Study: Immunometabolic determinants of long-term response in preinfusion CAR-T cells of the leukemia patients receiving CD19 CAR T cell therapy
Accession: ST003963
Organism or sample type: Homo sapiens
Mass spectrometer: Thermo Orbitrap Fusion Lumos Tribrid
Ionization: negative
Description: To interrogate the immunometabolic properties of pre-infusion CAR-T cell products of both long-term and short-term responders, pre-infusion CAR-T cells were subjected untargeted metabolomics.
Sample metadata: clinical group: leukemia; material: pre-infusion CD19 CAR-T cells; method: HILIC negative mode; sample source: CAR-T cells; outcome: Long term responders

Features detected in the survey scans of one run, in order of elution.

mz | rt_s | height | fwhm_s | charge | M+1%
328.959 | 388 | 3.3e4 | 4 | - | -
374.894 | 388 | 3.1e4 | 5 | - | -
338.964 | 388 | 2.9e4 | 5 | - | -
116.025 | 388 | 2.0e5 | 16 | - | -
210.931 | 388 | 1.5e5 | 6 | - | -
271.055 | 388 | 1.4e5 | 6 | - | -
233.924 | 388 | 7.5e4 | 7 | - | -
313.931 | 388 | 6.0e4 | 5 | - | -
168.067 | 388 | 4.2e4 | 9 | - | -
246.033 | 388 | 3.4e4 | 8 | - | -
293.891 | 388 | 2.8e4 | 6 | - | -
194.940 | 388 | 2.7e4 | 5 | - | -
141.024 | 389 | 7.2e4 | 8 | - | -
292.946 | 389 | 5.8e4 | 6 | - | -
236.953 | 389 | 4.8e4 | 5 | - | -
215.032 | 389 | 4.4e4 | 4 | - | -
132.868 | 389 | 3.6e4 | 6 | - | -
154.947 | 389 | 2.0e5 | 7 | - | -
143.991 | 389 | 8.9e4 | 7 | - | -
173.958 | 389 | 8.6e4 | 6 | - | -
174.955 | 389 | 7.0e4 | 6 | - | -
271.030 | 389 | 6.6e4 | 3 | - | -
241.003 | 389 | 4.5e4 | 2 | - | -
196.995 | 390 | 2.8e5 | 7 | - | -
165.034 | 390 | 1.1e5 | 6 | - | -
320.997 | 390 | 8.7e4 | 3 | - | -
123.902 | 390 | 3.6e4 | 9 | - | -
197.994 | 390 | 2.8e4 | 9 | - | -
115.040 | 391 | 2.4e5 | 7 | - | -
189.027 | 391 | 1.5e5 | 7 | - | -
87.020 | 391 | 7.6e4 | 9 | - | -
418.974 | 391 | 5.4e4 | 2 | - | -
270.935 | 391 | 5.0e4 | 3 | - | -
162.940 | 391 | 4.6e4 | 2 | - | -
114.936 | 391 | 4.5e4 | 16 | - | -
178.984 | 391 | 3.9e4 | 7 | - | -
287.029 | 391 | 3.7e4 | 2 | - | -
101.024 | 391 | 1.9e5 | 20 | - | -
284.054 | 391 | 1.6e5 | 5 | 1 | 11
163.061 | 391 | 1.5e5 | 3 | - | -
241.093 | 391 | 1.4e5 | 2 | - | -
287.004 | 391 | 6.2e4 | 5 | - | -
256.977 | 391 | 5.7e4 | 9 | - | -
148.044 | 391 | 4.7e4 | 11 | - | -
382.031 | 391 | 2.8e4 | 4 | - | -
97.066 | 391 | 2.7e4 | 10 | - | -
238.994 | 392 | 1.9e5 | 10 | 1 | 8
98.025 | 392 | 1.6e5 | 5 | - | -
435.952 | 392 | 2.8e4 | 8 | - | -
157.262 | 393 | 5.0e4 | 5 | - | -
524.854 | 393 | 5.2e4 | 6 | - | -
185.981 | 393 | 3.8e4 | 5 | - | -
328.900 | 394 | 1.3e5 | 5 | - | -
426.878 | 394 | 8.4e4 | 6 | - | -
172.986 | 394 | 7.3e4 | 5 | - | -
454.919 | 394 | 6.7e4 | 4 | - | -
356.941 | 394 | 6.2e4 | 4 | - | -
156.722 | 394 | 5.9e4 | 4 | - | -
330.900 | 394 | 5.5e4 | 15 | - | -
157.263 | 394 | 4.4e4 | 5 | - | -
202.476 | 394 | 4.3e4 | 7 | - | -
336.971 | 394 | 3.1e5 | 9 | 1 | 10
434.948 | 394 | 2.2e5 | 9 | - | -
744.854 | 394 | 1.9e5 | 4 | 1 | 18
532.925 | 394 | 1.1e5 | 9 | - | -
210.962 | 394 | 8.8e4 | 7 | - | -
338.929 | 394 | 8.4e4 | 4 | - | -
202.046 | 394 | 7.6e4 | 8 | - | -
630.902 | 394 | 7.0e4 | 8 | 1 | 19
143.971 | 394 | 6.7e4 | 5 | - | -
202.052 | 394 | 5.6e4 | 6 | - | -
428.876 | 394 | 5.4e4 | 10 | - | -
436.907 | 394 | 5.3e4 | 4 | - | -
622.832 | 394 | 5.0e4 | 3 | - | -
650.874 | 394 | 4.9e4 | 4 | - | -
552.896 | 394 | 4.4e4 | 5 | - | -
526.853 | 394 | 3.9e4 | 5 | - | -
534.924 | 394 | 3.8e4 | 8 | - | -
89.814 | 394 | 3.4e4 | 3 | - | -
624.830 | 394 | 3.1e4 | 6 | - | -
230.923 | 394 | 3.0e4 | 7 | - | -
720.811 | 394 | 2.8e4 | 5 | - | -
97.977 | 394 | 2.7e4 | 4 | - | -
202.048 | 395 | 8.6e4 | 4 | - | -
436.946 | 395 | 5.4e4 | 8 | - | -
728.880 | 395 | 4.3e4 | 4 | - | -
187.002 | 395 | 3.0e4 | 6 | - | -
252.952 | 395 | 9.9e4 | 5 | - | -
268.130 | 396 | 6.5e4 | 3 | - | -
197.093 | 396 | 5.1e4 | 8 | - | -
323.044 | 396 | 4.9e4 | 3 | - | -
223.027 | 396 | 3.8e4 | 3 | - | -
222.030 | 397 | 4.2e4 | 3 | - | -
280.997 | 397 | 3.0e4 | 4 | - | -
159.965 | 397 | 1.2e5 | 10 | - | -
87.020 | 398 | 4.1e4 | 6 | - | -
406.868 | 398 | 3.9e4 | 5 | - | -
295.065 | 398 | 3.2e4 | 4 | - | -
100.004 | 398 | 1.6e5 | 8 | - | -
108.902 | 398 | 6.1e4 | 5 | - | -
368.912 | 398 | 4.5e4 | 6 | - | -
466.889 | 398 | 3.7e4 | 4 | - | -
162.940 | 399 | 1.2e5 | 4 | - | -
178.984 | 399 | 4.3e4 | 21 | - | -
390.894 | 399 | 3.7e4 | 6 | - | -
102.020 | 399 | 1.6e5 | 16 | - | -
91.030 | 399 | 1.2e5 | 9 | - | -
142.041 | 399 | 6.8e4 | 195 | - | -
418.974 | 399 | 4.6e4 | 8 | - | -
198.991 | 399 | 3.4e4 | 14 | - | -
123.009 | 399 | 2.7e4 | 22 | - | -
124.122 | 400 | 1.6e5 | 5 | - | -
270.935 | 400 | 6.6e4 | 8 | - | -
115.040 | 400 | 2.3e5 | 9 | - | -
116.035 | 400 | 2.0e5 | 4 | - | -
236.971 | 400 | 3.6e4 | 12 | - | -
123.022 | 400 | 3.1e4 | 32 | - | -
112.989 | 400 | 2.9e4 | 6 | - | -
236.953 | 401 | 5.1e4 | 9 | - | -
197.994 | 401 | 3.5e4 | 15 | - | -
328.959 | 401 | 3.0e4 | 9 | - | -
217.003 | 402 | 2.2e5 | 15 | 1 | 7
232.975 | 402 | 1.9e5 | 14 | - | -
256.961 | 402 | 1.7e5 | 10 | - | -
250.982 | 402 | 9.8e4 | 10 | - | -
234.976 | 402 | 8.5e4 | 15 | - | -
278.000 | 402 | 7.3e4 | 13 | - | -
194.906 | 402 | 5.7e4 | 13 | - | -
334.939 | 402 | 4.8e4 | 9 | - | -
123.902 | 402 | 3.7e4 | 16 | - | -
117.929 | 402 | 3.6e4 | 12 | - | -
412.905 | 402 | 3.2e4 | 9 | - | -
286.951 | 402 | 3.2e4 | 15 | - | -
132.868 | 402 | 3.0e4 | 12 | - | -
257.960 | 402 | 2.9e4 | 9 | - | -
330.956 | 402 | 2.7e4 | 7 | - | -
116.035 | 402 | 2.2e5 | 2 | - | -
100.004 | 402 | 1.8e5 | 6 | - | -
271.055 | 402 | 7.0e4 | 16 | - | -
114.936 | 402 | 4.3e4 | 11 | - | -
252.979 | 402 | 4.2e4 | 10 | - | -
133.014 | 402 | 3.1e4 | 3 | - | -
175.025 | 402 | 2.7e4 | 6 | - | -
434.887 | 403 | 2.8e4 | 9 | - | -
320.997 | 404 | 7.6e4 | 15 | - | -
374.920 | 404 | 5.0e4 | 12 | - | -
96.970 | 404 | 4.4e4 | 17 | - | -
352.938 | 404 | 4.1e4 | 7 | - | -
315.928 | 404 | 3.3e4 | 14 | - | -
291.989 | 404 | 2.7e4 | 20 | - | -
314.980 | 404 | 2.7e4 | 11 | - | -
116.929 | 405 | 2.8e5 | 16 | - | -
119.947 | 405 | 7.1e4 | 15 | - | -
237.950 | 405 | 2.8e4 | 14 | - | -
202.049 | 405 | 2.7e4 | 3 | - | -
235.954 | 405 | 2.0e5 | 15 | - | -
91.030 | 405 | 1.3e5 | 9 | - | -
202.057 | 405 | 9.7e4 | 8 | - | -
173.004 | 405 | 4.2e4 | 16 | - | -
116.035 | 406 | 2.2e5 | 3 | - | -
292.946 | 406 | 1.1e5 | 16 | - | -
141.022 | 406 | 8.3e4 | 7 | - | -
210.931 | 406 | 1.7e5 | 15 | - | -
313.931 | 406 | 1.1e5 | 13 | - | -
209.934 | 406 | 4.6e4 | 14 | - | -
214.968 | 406 | 4.0e4 | 16 | - | -
72.993 | 407 | 2.4e5 | 19 | - | -
155.947 | 407 | 3.9e4 | 17 | - | -
201.026 | 407 | 3.1e4 | 17 | - | -
156.944 | 407 | 3.1e4 | 16 | - | -
456.923 | 407 | 2.9e4 | 10 | - | -
268.901 | 407 | 2.7e4 | 13 | - | -
202.039 | 407 | 2.7e4 | 3 | - | -
141.010 | 407 | 3.3e4 | 12 | - | -
299.006 | 407 | 3.2e4 | 9 | - | -
133.052 | 407 | 3.1e4 | 18 | - | -
182.080 | 407 | 2.8e4 | 11 | - | -
116.972 | 408 | 1.7e5 | 16 | - | -
403.000 | 408 | 5.5e4 | 9 | - | -
136.991 | 408 | 4.1e4 | 17 | - | -
233.978 | 408 | 3.7e4 | 16 | - | -
98.025 | 408 | 1.9e5 | 19 | - | -
131.035 | 408 | 1.9e5 | 18 | - | -
165.019 | 408 | 1.3e5 | 9 | - | -
174.955 | 408 | 1.2e5 | 16 | - | -
96.976 | 408 | 1.0e5 | 16 | - | -
87.009 | 409 | 2.9e5 | 44 | - | -
121.030 | 409 | 1.6e5 | 51 | - | -
118.030 | 409 | 5.4e4 | 35 | - | -
75.010 | 409 | 4.3e4 | 6 | - | -
181.014 | 409 | 3.9e4 | 4 | - | -
201.114 | 409 | 3.3e4 | 17 | - | -
187.098 | 409 | 2.5e5 | 4 | 1 | 11
145.051 | 409 | 2.2e5 | 6 | 1 | 9
102.020 | 409 | 1.7e5 | 7 | - | -
232.979 | 409 | 1.6e5 | 11 | - | -
158.939 | 409 | 1.2e5 | 17 | - | -
286.000 | 409 | 1.1e5 | 11 | - | -
298.084 | 409 | 6.9e4 | 6 | - | -
202.049 | 409 | 5.0e4 | 5 | - | -
293.081 | 409 | 4.7e4 | 3 | - | -
263.950 | 409 | 3.9e4 | 8 | - | -
452.135 | 409 | 3.6e4 | 4 | - | -
187.061 | 409 | 3.3e4 | 6 | - | -
231.088 | 409 | 3.0e4 | 8 | - | -
341.966 | 409 | 2.9e4 | 9 | - | -
116.025 | 410 | 2.1e5 | 43 | - | -
180.067 | 410 | 2.1e5 | 6 | - | -
173.957 | 410 | 1.7e5 | 17 | 1 | 14
159.066 | 410 | 1.5e5 | 5 | - | -
127.076 | 410 | 1.1e5 | 4 | - | -
353.102 | 410 | 9.9e4 | 3 | - | -
222.099 | 410 | 9.7e4 | 10 | - | -
241.093 | 410 | 8.0e4 | 5 | - | -
370.131 | 410 | 6.6e4 | 6 | - | -
262.070 | 410 | 6.2e4 | 5 | - | -
201.077 | 410 | 6.2e4 | 4 | - | -
368.156 | 410 | 6.0e4 | 5 | - | -
290.969 | 410 | 5.5e4 | 9 | - | -
175.061 | 410 | 5.4e4 | 4 | - | -
263.940 | 410 | 5.2e4 | 9 | - | -
125.119 | 410 | 4.1e4 | 5 | - | -
432.953 | 410 | 4.0e4 | 5 | - | -
386.105 | 410 | 3.4e4 | 5 | - | -
163.040 | 410 | 3.2e4 | 15 | - | -
267.054 | 410 | 3.1e4 | 4 | - | -
231.124 | 410 | 2.8e4 | 3 | - | -
202.089 | 411 | 2.6e5 | 14 | - | -
123.116 | 411 | 2.2e5 | 6 | - | -
268.080 | 411 | 2.0e5 | 14 | - | -
116.072 | 411 | 1.7e5 | 5 | - | -
163.061 | 411 | 7.7e4 | 6 | - | -
105.019 | 411 | 5.3e4 | 37 | - | -
350.083 | 411 | 4.7e4 | 9 | - | -
306.201 | 411 | 4.4e4 | 5 | - | -
104.008 | 411 | 3.8e4 | 3 | - | -
220.110 | 411 | 3.7e4 | 6 | - | -
142.087 | 411 | 2.8e4 | 12 | - | -
87.045 | 411 | 1.8e5 | 3 | - | -
173.082 | 411 | 1.8e5 | 4 | - | -
140.035 | 411 | 4.3e4 | 112 | - | -
295.065 | 412 | 6.6e4 | 6 | - | -
271.963 | 412 | 3.0e4 | 2 | - | -
171.029 | 412 | 2.9e4 | 4 | - | -
126.031 | 412 | 2.8e4 | 35 | - | -
104.010 | 412 | 1.6e5 | 3 | - | -
218.052 | 412 | 1.1e5 | 7 | - | -
105.016 | 412 | 6.8e4 | 3 | - | -
101.024 | 413 | 2.1e5 | 27 | - | -
286.912 | 413 | 2.0e5 | 13 | - | -
73.029 | 413 | 1.9e5 | 10 | - | -
133.014 | 413 | 1.2e5 | 2 | - | -
288.909 | 413 | 8.5e4 | 13 | - | -
92.928 | 413 | 8.2e4 | 2 | - | -
234.921 | 413 | 7.3e4 | 15 | - | -
94.925 | 413 | 6.0e4 | 4 | - | -
244.036 | 413 | 5.3e4 | 12 | - | -
173.046 | 413 | 5.3e4 | 2 | - | -
115.004 | 413 | 4.6e4 | 18 | - | -
118.023 | 413 | 4.5e4 | 6 | - | -
132.030 | 413 | 3.6e4 | 9 | - | -
364.889 | 413 | 3.5e4 | 9 | - | -
360.043 | 413 | 3.3e4 | 6 | - | -
293.891 | 413 | 3.1e4 | 15 | - | -
191.020 | 413 | 3.0e4 | 12 | - | -
115.040 | 413 | 2.6e5 | 15 | - | -
317.064 | 413 | 2.4e5 | 3 | 1 | 13
254.961 | 413 | 2.1e5 | 16 | - | -
129.056 | 413 | 2.0e5 | 25 | 1 | 10
292.891 | 413 | 1.7e5 | 15 | - | -
314.928 | 413 | 1.6e5 | 4 | - | -
233.924 | 413 | 1.1e5 | 15 | - | -
344.083 | 413 | 1.1e5 | 3 | - | -
310.902 | 413 | 1.1e5 | 6 | - | -
99.009 | 413 | 9.6e4 | 27 | - | -
370.869 | 413 | 7.5e4 | 5 | - | -
181.966 | 413 | 5.2e4 | 3 | - | -
306.086 | 413 | 4.7e4 | 4 | - | -
194.940 | 413 | 4.0e4 | 16 | - | -
374.894 | 413 | 4.0e4 | 4 | - | -
146.046 | 413 | 3.9e4 | 7 | - | -
257.088 | 413 | 3.5e4 | 3 | - | -
250.087 | 413 | 3.3e4 | 3 | - | -
76.012 | 413 | 3.1e4 | 31 | - | -
333.074 | 413 | 2.9e4 | 2 | - | -
215.033 | 414 | 2.7e5 | 3 | - | -
79.957 | 414 | 1.6e5 | 3 | - | -
256.961 | 414 | 1.6e5 | 3 | - | -
221.053 | 414 | 1.0e5 | 4 | - | -
217.029 | 414 | 8.6e4 | 3 | - | -
276.943 | 414 | 8.4e4 | 14 | - | -
336.910 | 414 | 6.8e4 | 3 | - | -
336.964 | 414 | 6.2e4 | 10 | - | -
396.931 | 414 | 5.3e4 | 3 | - | -
297.973 | 414 | 3.0e4 | 2 | - | -
206.010 | 414 | 2.4e5 | 5 | - | -
114.056 | 414 | 1.5e5 | 5 | - | -
208.984 | 414 | 1.5e5 | 3 | - | -
358.946 | 414 | 1.1e5 | 11 | - | -
122.025 | 414 | 1.0e5 | 151 | - | -
242.052 | 414 | 6.4e4 | 4 | - | -
440.895 | 414 | 3.5e4 | 3 | - | -
237.091 | 415 | 2.0e5 | 3 | - | -
143.071 | 415 | 1.5e5 | 29 | - | -
370.016 | 415 | 8.7e4 | 3 | - | -
440.949 | 415 | 6.5e4 | 2 | - | -
288.013 | 415 | 5.7e4 | 4 | - | -
185.076 | 415 | 5.0e4 | 2 | - | -
152.117 | 415 | 3.1e4 | 11 | - | -
194.989 | 415 | 2.6e5 | 5 | - | -
452.020 | 415 | 8.3e4 | 2 | - | -
303.070 | 415 | 7.6e4 | 2 | - | -
534.022 | 415 | 6.8e4 | 2 | - | -
143.036 | 416 | 9.2e4 | 37 | - | -
179.056 | 417 | 1.7e5 | 6 | - | -
157.012 | 417 | 3.0e5 | 7 | - | -
141.248 | 418 | 2.7e5 | 8 | - | -
144.024 | 418 | 1.7e5 | 7 | - | -
756.043 | 418 | 2.2e5 | 5 | - | -
133.002 | 418 | 2.1e5 | 6 | - | -
198.976 | 418 | 1.7e5 | 3 | - | -
282.975 | 419 | 3.1e5 | 6 | - | -
608.993 | 419 | 2.5e5 | 6 | - | -
140.593 | 419 | 2.0e5 | 8 | - | -
96.758 | 419 | 2.0e5 | 7 | - | -
117.258 | 419 | 1.6e5 | 6 | - | -
76.256 | 420 | 2.4e5 | 5 | - | -
76.257 | 420 | 2.2e5 | 6 | - | -
73.655 | 420 | 1.7e5 | 5 | - | -
528.985 | 420 | 1.6e5 | 4 | - | -
70.339 | 420 | 2.2e5 | 5 | - | -
141.443 | 420 | 1.9e5 | 8 | - | -
79.449 | 420 | 1.7e5 | 6 | - | -
79.451 | 420 | 1.7e5 | 5 | - | -
117.259 | 420 | 1.2e5 | 6 | - | -
364.979 | 421 | 2.9e5 | 7 | - | -
96.757 | 421 | 1.9e5 | 7 | - | -
79.450 | 421 | 1.8e5 | 6 | - | -
78.390 | 421 | 1.3e5 | 4 | - | -
70.337 | 421 | 1.2e5 | 8 | - | -
99.006 | 421 | 1.0e5 | 7 | - | -
82.003 | 422 | 2.0e5 | 8 | - | -
140.994 | 423 | 1.0e5 | 2 | - | -
232.925 | 424 | 2.6e5 | 2 | - | -
141.031 | 424 | 1.7e5 | 3 | - | -
98.025 | 424 | 1.4e5 | 9 | - | -
303.007 | 425 | 2.0e5 | 2 | - | -
385.011 | 425 | 1.1e5 | 2 | - | -
303.070 | 425 | 6.2e4 | 6 | - | -
143.036 | 425 | 9.8e4 | 65 | - | -
681.983 | 425 | 5.6e4 | 2 | - | -
690.995 | 426 | 4.8e4 | 5 | - | -
472.004 | 426 | 3.9e4 | 7 | - | -
111.045 | 426 | 2.8e4 | 11 | - | -
440.998 | 427 | 5.0e4 | 4 | - | -
390.001 | 427 | 5.6e4 | 6 | - | -
202.476 | 428 | 1.1e5 | 3 | - | -
358.995 | 428 | 6.2e4 | 5 | - | -
141.002 | 428 | 6.0e4 | 5 | - | -
141.249 | 428 | 5.2e4 | 3 | - | -
101.002 | 428 | 2.8e4 | 9 | - | -
91.030 | 428 | 1.3e5 | 16 | - | -
303.034 | 428 | 9.6e4 | 5 | - | -
201.021 | 428 | 9.0e4 | 6 | - | -
222.030 | 428 | 8.9e4 | 7 | - | -
120.038 | 428 | 4.9e4 | 9 | - | -
523.000 | 428 | 3.1e4 | 4 | - | -
94.981 | 429 | 2.3e5 | 6 | - | -
323.044 | 429 | 1.1e5 | 4 | - | -
280.997 | 429 | 1.0e5 | 6 | - | -
178.984 | 429 | 7.5e4 | 9 | - | -
77.055 | 429 | 6.6e4 | 4 | - | -
197.093 | 429 | 3.6e4 | 7 | - | -
180.037 | 429 | 3.2e4 | 12 | - | -
225.029 | 429 | 2.7e5 | 3 | - | -
307.032 | 429 | 1.8e5 | 2 | - | -
203.047 | 429 | 6.6e4 | 2 | - | -
191.108 | 429 | 3.7e4 | 25 | - | -
205.206 | 429 | 3.4e4 | 8 | - | -
140.035 | 429 | 3.0e4 | 7 | - | -
101.024 | 430 | 1.3e5 | 4 | 1 | 15
729.111 | 430 | 1.1e5 | 9 | - | -
223.027 | 430 | 8.3e4 | 2 | - | -
120.017 | 430 | 7.3e4 | 11 | - | -
647.108 | 431 | 1.8e5 | 9 | 1 | 23
239.071 | 431 | 7.2e4 | 4 | - | -
125.125 | 431 | 4.0e4 | 25 | - | -
180.042 | 431 | 3.4e4 | 11 | - | -
111.020 | 431 | 2.6e5 | 10 | - | -
94.981 | 431 | 2.1e5 | 10 | - | -
321.090 | 431 | 1.6e5 | 9 | 1 | 12
201.682 | 431 | 1.1e5 | 5 | - | -
76.970 | 431 | 6.1e4 | 27 | - | -
120.020 | 431 | 5.2e4 | 8 | - | -
305.079 | 431 | 4.5e4 | 9 | - | -
321.100 | 431 | 4.2e4 | 8 | - | -
199.036 | 431 | 3.3e4 | 28 | - | -
162.042 | 431 | 2.8e4 | 15 | - | -
100.004 | 432 | 1.3e5 | 12 | - | -
165.075 | 432 | 1.0e5 | 97 | - | -
